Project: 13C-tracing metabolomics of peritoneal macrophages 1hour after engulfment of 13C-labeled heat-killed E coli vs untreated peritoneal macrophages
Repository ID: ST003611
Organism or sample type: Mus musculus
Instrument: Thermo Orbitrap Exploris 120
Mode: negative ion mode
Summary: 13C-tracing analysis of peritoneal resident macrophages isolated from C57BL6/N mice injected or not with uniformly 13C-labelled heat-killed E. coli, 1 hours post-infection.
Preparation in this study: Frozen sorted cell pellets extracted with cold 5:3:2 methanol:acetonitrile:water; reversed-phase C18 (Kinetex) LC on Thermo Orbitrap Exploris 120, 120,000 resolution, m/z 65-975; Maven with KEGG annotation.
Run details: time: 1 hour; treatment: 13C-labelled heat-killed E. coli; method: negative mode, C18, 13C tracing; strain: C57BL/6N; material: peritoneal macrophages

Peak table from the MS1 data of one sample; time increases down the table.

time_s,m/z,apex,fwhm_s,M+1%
135,399.275,3.5e5,2,-
135,267.197,2.9e5,2,-
135,168.989,2.7e5,2,-
135,767.543,2.6e5,5,-
135,397.254,1.9e5,2,-
135,785.515,1.5e5,2,-
135,881.519,9.9e5,2,-
135,849.538,9.3e5,2,48
135,838.560,4.2e5,10,-
135,717.471,4.1e5,1,-
135,728.560,4.1e5,9,-
135,199.061,2.3e5,3,-
135,527.253,2.2e5,8,-
135,433.336,2.1e5,3,-
135,597.368,1.5e5,3,-
135,221.155,9.6e5,1,-
135,88.167,8.5e5,1,-
135,805.503,5.0e5,1,57
135,429.333,4.4e5,3,-
135,281.249,3.2e5,13,-
135,757.572,3.1e5,3,-
135,88.279,3.1e5,1,-
135,454.274,2.8e5,24,-
135,241.072,2.4e5,2,-
135,243.087,2.1e5,4,-
135,519.348,2.0e5,2,-
135,390.295,1.9e5,3,-
135,403.197,1.2e5,2,-
136,764.550,6.4e5,1,56
136,93.836,2.3e5,2,-
136,855.502,2.0e5,3,-
136,734.499,1.7e5,3,-
136,93.725,4.3e5,2,-
136,418.344,3.2e5,13,-
136,832.513,2.3e5,11,-
136,580.362,1.8e5,2,-
136,197.155,8.1e5,2,-
136,613.033,3.0e5,2,-
136,672.498,2.7e5,8,-
136,698.513,2.5e5,13,-
